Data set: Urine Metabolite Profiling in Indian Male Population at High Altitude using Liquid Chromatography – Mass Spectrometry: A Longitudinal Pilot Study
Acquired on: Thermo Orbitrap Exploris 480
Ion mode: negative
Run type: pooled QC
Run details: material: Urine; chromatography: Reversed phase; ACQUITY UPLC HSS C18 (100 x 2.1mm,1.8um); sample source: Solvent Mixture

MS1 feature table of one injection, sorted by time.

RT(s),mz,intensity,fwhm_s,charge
289,268.0274,5.7e6,7,1
289,221.0116,4.4e6,5,-
289,401.1073,3.0e6,5,-
289,648.2599,9.9e6,4,-
289,439.1341,6.6e6,5,1
289,355.1020,4.5e6,5,-
289,288.0537,4.4e6,6,-
289,233.1022,2.9e6,4,-
289,364.1266,2.7e6,4,-
289,548.1535,2.7e6,4,-
289,201.0761,2.5e6,7,-
289,502.1482,2.4e6,4,-
289,389.1437,2.3e6,5,-
289,399.0773,2.2e6,5,-
289,333.1544,2.1e6,11,-
289,667.2446,1.7e6,4,-
290,336.1189,1.5e7,5,1
290,285.0605,9.6e6,4,-
290,115.0398,6.9e6,5,-
290,254.1024,5.5e6,4,-
290,395.1543,2.8e6,6,-
290,214.1077,2.7e6,5,-
290,415.1594,2.5e6,8,1
290,108.0214,2.0e6,6,-
290,399.0374,1.9e6,5,-
291,233.0116,9.0e6,5,-
291,109.0293,6.6e6,5,-
291,296.0621,6.4e6,7,-
291,423.0222,5.2e6,6,-
291,230.1025,4.6e6,5,-
291,588.1486,3.2e6,3,-
291,277.0013,3.1e6,6,-
291,318.1083,3.0e6,4,-
291,334.1318,2.6e6,5,-
291,307.1024,2.4e6,7,-
291,234.0797,2.3e6,5,-
291,445.1334,2.0e6,4,-
291,297.0539,1.8e6,5,-
292,245.0116,1.1e7,6,1
292,389.1074,1.1e7,4,1
292,261.0870,1.1e7,4,-
292,279.0975,9.7e6,4,1
292,243.1228,6.6e6,5,-
292,182.0451,5.6e6,5,-
292,199.0967,4.7e6,5,1
292,177.0220,4.3e6,4,-
292,179.0342,3.6e6,5,-
292,229.1185,3.5e6,5,-
292,138.0557,3.0e6,5,-
292,372.0919,2.5e6,6,-
292,363.1646,2.5e6,12,-
292,394.1239,2.2e6,5,-
292,286.0744,2.2e6,4,-
292,222.0763,2.2e6,6,-
292,731.2342,2.0e6,5,-
292,158.0817,1.9e6,10,-
292,461.1758,1.8e6,6,-
293,273.1446,1.3e7,5,-
293,697.2774,1.3e7,4,-
293,671.1238,1.2e7,4,-
293,333.1179,1.2e7,6,1
293,463.0534,1.1e7,5,1
293,258.0431,3.8e6,5,-
293,691.2305,3.4e6,4,-
293,254.9993,3.3e6,5,-
294,113.0605,1.3e7,3,-
294,597.2215,1.0e7,4,-
294,531.0728,7.8e6,5,1
294,485.0676,6.2e6,5,-
294,554.1251,5.9e6,4,-
294,264.9835,4.9e6,6,-
294,451.1453,4.2e6,5,-
294,161.0813,3.7e6,6,-
294,261.0428,3.4e6,5,-
294,687.2054,3.0e6,5,-
294,216.1233,2.3e6,5,-
294,417.1750,1.9e6,6,-
295,454.0908,7.5e6,5,-
295,581.1425,6.4e6,4,-
295,228.9803,6.4e6,5,-
295,653.1634,6.0e6,3,-
295,189.1125,4.9e6,4,-
295,409.0367,4.2e6,5,-
295,210.0399,4.0e6,5,-
295,307.0924,3.3e6,4,-
295,300.0172,2.8e6,5,-
295,303.0612,2.6e6,5,-
295,144.0448,1.9e6,3,-
295,727.1996,1.8e6,4,-
296,211.0604,1.4e7,5,1
296,240.0504,1.0e7,4,-
296,242.9959,8.1e6,7,1
296,157.0500,8.0e6,8,-
296,415.1230,7.2e6,6,1
296,439.1341,6.7e6,5,-
296,341.0864,5.7e6,6,1
296,113.0242,4.0e6,7,-
296,357.1177,3.9e6,5,-
296,314.1597,3.7e6,5,-
296,171.0657,2.8e6,13,-
296,713.2206,1.9e6,4,-
296,193.0499,1.8e6,4,-
297,558.1232,1.0e7,4,-
297,500.1114,7.5e6,4,-
297,325.0344,7.3e6,5,-
297,393.1321,3.6e6,4,-
297,321.1179,3.2e6,5,-
297,221.0923,2.9e6,4,-
297,249.0871,1.8e6,4,-
297,300.0714,1.8e6,4,-
298,180.0118,1.0e7,4,-
298,309.0540,8.7e6,4,-
298,233.1021,7.4e6,4,-
298,186.0554,6.7e6,5,-
298,293.1231,6.7e6,4,-
298,264.0980,5.4e6,5,-
298,197.0084,5.0e6,6,-
298,162.0224,5.0e6,6,-
298,228.0869,4.0e6,4,-
298,668.1998,3.4e6,4,-
298,284.1242,2.1e6,6,-
298,289.1646,1.8e6,4,-
300,151.0396,1.2e7,6,-
300,401.1436,1.1e7,7,1
300,361.1489,8.6e6,7,-
300,324.0713,8.4e6,4,-
300,289.0376,6.5e6,8,-
300,265.9788,5.9e6,5,-
300,478.1371,5.7e6,4,-
300,241.1184,5.4e6,5,-
300,395.1542,4.3e6,4,-
300,334.1317,3.6e6,3,-
300,317.1231,2.3e6,4,-
301,245.0116,1.0e7,4,-
301,377.1437,8.9e6,9,1
301,270.0067,7.3e6,5,-
301,230.1025,7.3e6,4,-
301,216.9803,6.6e6,3,-
301,417.1385,6.5e6,5,-
301,215.0916,5.8e6,15,-
301,209.0117,4.5e6,6,-
301,316.1391,4.5e6,3,-
301,250.9679,4.1e6,4,-
301,214.0268,3.3e6,4,-
301,123.0449,3.2e6,7,-
301,373.1125,3.0e6,4,-
301,240.9803,3.0e6,4,-
301,262.9856,2.9e6,5,-
301,257.1021,2.5e6,16,-
301,350.1266,2.2e6,12,-
301,349.1489,2.1e6,4,-
301,179.0473,9.3e6,6,-
301,382.0763,9.1e6,5,-
301,313.0554,6.1e6,4,-
301,524.0784,4.8e6,8,-
301,348.1109,4.3e6,8,-
301,194.0452,3.8e6,7,-
301,283.9860,2.7e6,9,-
301,133.0501,2.1e6,7,-
301,203.0053,2.1e6,9,-
302,560.1062,1.5e7,5,1
302,132.0450,7.2e6,5,-
302,258.0068,7.1e6,5,-
302,326.0329,4.3e6,6,-
302,595.0853,4.1e6,4,-
302,441.0593,2.6e6,5,-
302,421.1700,2.5e6,9,-
302,592.1684,2.3e6,5,-
303,251.0123,8.2e6,5,-
303,647.1377,7.9e6,4,-
303,212.9983,7.8e6,7,-
303,590.1532,7.1e6,9,-
303,373.0762,5.7e6,4,-
303,293.1133,5.1e6,4,-
303,385.1124,3.6e6,10,-
303,379.1594,3.3e6,7,-
303,178.0393,2.9e6,9,-
303,514.1370,2.5e6,5,-
303,292.0849,2.1e6,13,-
303,252.9836,1.9e6,6,-
304,291.9581,1.1e7,9,1
304,248.0952,9.7e6,5,-
304,291.0533,7.5e6,7,-
304,226.3907,6.7e6,7,-
304,616.2047,5.5e6,4,-
304,181.0499,5.0e6,9,-
304,189.0761,4.9e6,6,-
304,274.9857,4.4e6,8,-
304,413.0408,4.1e6,6,-
304,519.1093,4.0e6,3,-
304,306.1006,3.2e6,4,-
304,442.0366,2.9e6,8,-
305,670.1722,1.4e7,5,1
305,470.0678,8.3e6,9,-
305,672.0722,6.7e6,9,-
305,658.1787,4.1e6,11,-
305,700.1035,2.3e6,7,-
306,612.1006,9.8e6,5,-
306,521.0852,9.3e6,5,-
306,243.9911,6.5e6,11,-
306,457.1630,4.7e6,5,-
306,660.1950,3.6e6,8,-
306,139.0396,2.5e6,8,-
306,211.0606,2.2e6,5,-
307,341.0864,1.4e7,5,1
307,399.0916,1.2e7,4,-
307,554.0953,1.2e7,4,-
307,568.1109,9.1e6,9,-
307,558.1630,6.0e6,5,-
307,286.0744,4.6e6,4,-
307,172.0972,3.6e6,5,-
307,129.0554,3.5e6,7,-
307,574.1579,3.2e6,13,-
307,618.1842,2.8e6,6,-
307,531.1092,1.9e6,5,-
308,569.1058,1.6e7,6,1
308,345.1540,1.2e7,4,-
308,303.1088,1.1e7,4,-
308,179.0343,1.0e7,5,-
308,620.1568,9.3e6,4,-
308,655.0458,7.2e6,8,-
308,407.1477,7.0e6,3,-
308,256.9752,6.8e6,5,-
308,334.1317,6.4e6,5,-
308,616.1685,5.1e6,10,-
308,543.1201,4.4e6,5,-
308,333.1543,4.4e6,4,-
308,652.1431,4.1e6,6,1
308,628.1319,4.1e6,11,-
308,756.1295,4.0e6,3,-
308,570.1263,3.1e6,10,-
308,229.0167,3.0e6,6,-
308,580.0742,2.8e6,4,-
308,574.1214,2.7e6,6,-
308,632.1630,2.7e6,11,-
308,576.1736,2.6e6,7,-
308,604.1687,2.4e6,7,-
308,129.0190,2.2e6,7,-
308,367.0656,2.2e6,4,-
308,401.1800,2.1e6,4,-
308,638.0191,1.8e6,8,-
309,356.0974,1.1e7,6,1
309,446.9921,8.0e6,10,1
309,197.9860,7.4e6,6,-
309,658.2154,7.2e6,5,1
309,614.1527,6.5e6,10,-
309,246.9908,6.3e6,8,-
309,201.0761,3.4e6,8,-
309,361.1126,3.0e6,6,-
309,630.1838,2.7e6,5,-
309,169.0500,2.6e6,4,-
309,287.1490,2.0e6,17,-
309,243.0764,1.8e6,4,-
309,630.1467,1.7e6,4,-
310,195.8101,1.1e7,5,-
310,445.2061,9.3e6,6,1
310,199.8043,7.5e6,4,-
310,515.0416,4.3e6,4,-
310,340.0659,3.9e6,4,-
310,534.1267,3.5e6,6,-
310,228.0869,2.8e6,8,-
310,612.1367,2.6e6,9,-
310,158.0817,2.3e6,43,-
310,373.1488,2.3e6,4,-
310,358.1606,2.3e6,4,-
310,604.1325,1.9e6,4,-
311,300.0172,1.5e7,5,-
311,505.2285,1.5e7,3,-
311,197.8072,1.3e7,5,-
311,119.0347,8.1e6,30,-
311,222.0763,4.9e6,4,-
311,289.0014,4.6e6,5,-
311,347.1333,4.1e6,5,-
311,227.0012,4.0e6,6,-
311,379.1594,3.5e6,6,-
311,391.1230,2.4e6,9,-
311,560.1427,2.2e6,4,-
311,617.1719,2.1e6,9,-
312,239.0552,1.5e7,4,-
312,321.1179,1.1e7,8,1
312,369.0270,9.2e6,6,1
312,231.0323,7.6e6,5,-
312,569.1426,6.9e6,4,-
312,564.1272,4.4e6,6,-
312,584.1059,4.0e6,11,-
312,242.0120,3.3e6,3,-
312,439.1347,2.6e6,15,-
312,204.9970,2.1e6,5,-
312,611.2437,2.0e6,8,-
312,683.3007,2.0e6,7,-
313,245.0115,7.5e6,6,-
313,625.2592,5.4e6,7,-
313,633.1373,4.4e6,3,-
313,498.0935,4.1e6,8,1
313,624.2465,3.1e6,6,-
313,246.0970,2.6e6,6,-
313,667.3065,2.4e6,5,-
313,181.0711,2.2e6,15,-
314,567.1267,1.3e7,4,-
314,226.3886,8.9e6,7,-
314,313.1030,7.7e6,6,-
314,605.1967,6.1e6,6,-
314,279.0976,4.7e6,6,-
314,543.2074,4.3e6,4,-
314,135.0448,4.0e6,7,-
314,509.1218,3.7e6,6,-
314,216.9969,2.9e6,4,-
314,327.0709,2.9e6,6,-
314,389.1438,2.3e6,15,-
314,295.0925,2.1e6,5,-
314,131.8043,2.1e6,5,-
315,165.0187,1.5e7,6,-
315,127.0510,8.7e6,6,-
315,245.0922,8.4e6,7,-
315,121.0292,6.2e6,5,-
315,230.1025,4.3e6,6,-
315,299.0792,3.0e6,8,-
315,258.0974,1.7e6,11,-
316,549.1946,7.3e6,8,1
316,128.0350,7.2e6,15,-
316,571.2311,6.0e6,4,-
316,621.2278,5.9e6,5,-
316,623.2436,5.5e6,7,-
316,621.1911,3.3e6,4,-
316,217.0167,2.7e6,8,-
316,681.2852,2.7e6,6,-
316,361.0698,1.9e6,5,-
316,147.0294,1.7e6,23,-
317,259.0272,1.2e7,6,-
317,332.0797,9.8e6,3,-
317,609.2278,7.2e6,5,1
317,628.1317,5.2e6,3,-
317,665.2539,5.1e6,6,-
317,317.0325,4.7e6,4,-
317,307.1209,4.5e6,6,-
317,445.1699,4.5e6,29,-
317,585.2283,4.0e6,3,-
317,357.0812,3.9e6,5,-
317,291.0169,3.8e6,7,-
317,443.0636,3.7e6,4,-
317,115.0762,3.3e6,10,-
317,609.2642,3.0e6,6,-
317,567.2538,2.1e6,7,-
318,230.9960,9.4e6,7,1
318,425.1411,8.5e6,4,-
318,616.1075,7.5e6,3,1
318,339.0278,6.4e6,5,-
318,275.1062,6.3e6,4,-
318,233.1021,5.2e6,4,-
318,347.0970,5.0e6,8,-
318,590.1527,3.9e6,5,-
318,425.0102,3.2e6,5,-
318,300.0536,3.0e6,4,-
318,151.0607,2.4e6,36,-
318,461.1647,2.2e6,14,-
318,268.0639,2.1e6,5,-
318,151.0395,1.9e6,6,-
318,627.2749,1.9e6,6,-
319,257.1021,1.4e7,4,-
319,345.1176,1.2e7,5,1
319,539.1320,1.1e7,5,1
319,336.0713,9.1e6,4,-
319,279.0533,4.6e6,4,-
319,576.1736,4.1e6,4,-
319,451.0995,3.8e6,5,-
319,343.0656,3.7e6,5,-
319,558.1268,3.6e6,4,-
319,389.1074,3.5e6,8,-
319,638.1498,3.3e6,4,-
319,213.0760,2.6e6,13,-
319,314.1057,2.0e6,4,-
319,264.9835,1.8e6,12,-
320,179.0343,7.3e6,6,-
320,345.1541,6.8e6,10,1
320,315.0710,4.7e6,4,-
320,319.1386,2.7e6,5,-
320,596.1062,2.4e6,4,-
320,163.0394,2.2e6,6,-
320,488.0310,2.2e6,5,-
320,271.0271,1.9e6,6,-
320,255.0864,1.9e6,5,-
321,399.1280,1.5e7,6,1
321,301.1282,8.3e6,11,1
321,403.1956,4.9e6,6,1
321,333.1179,4.9e6,6,-
321,322.0954,3.9e6,5,-
321,249.0064,3.3e6,6,-
321,225.0760,3.1e6,4,-
321,612.1368,3.0e6,5,-
321,568.1110,2.8e6,5,-
321,143.0709,2.5e6,4,-
321,242.1025,2.4e6,5,-
321,399.1869,1.9e6,6,-
322,180.0659,1.3e7,5,-
322,261.1332,4.8e6,5,-
322,339.0708,4.6e6,7,1
322,382.0765,3.9e6,5,-
322,130.0870,3.2e6,5,-
322,145.0502,2.5e6,22,-
322,554.0952,2.5e6,5,-
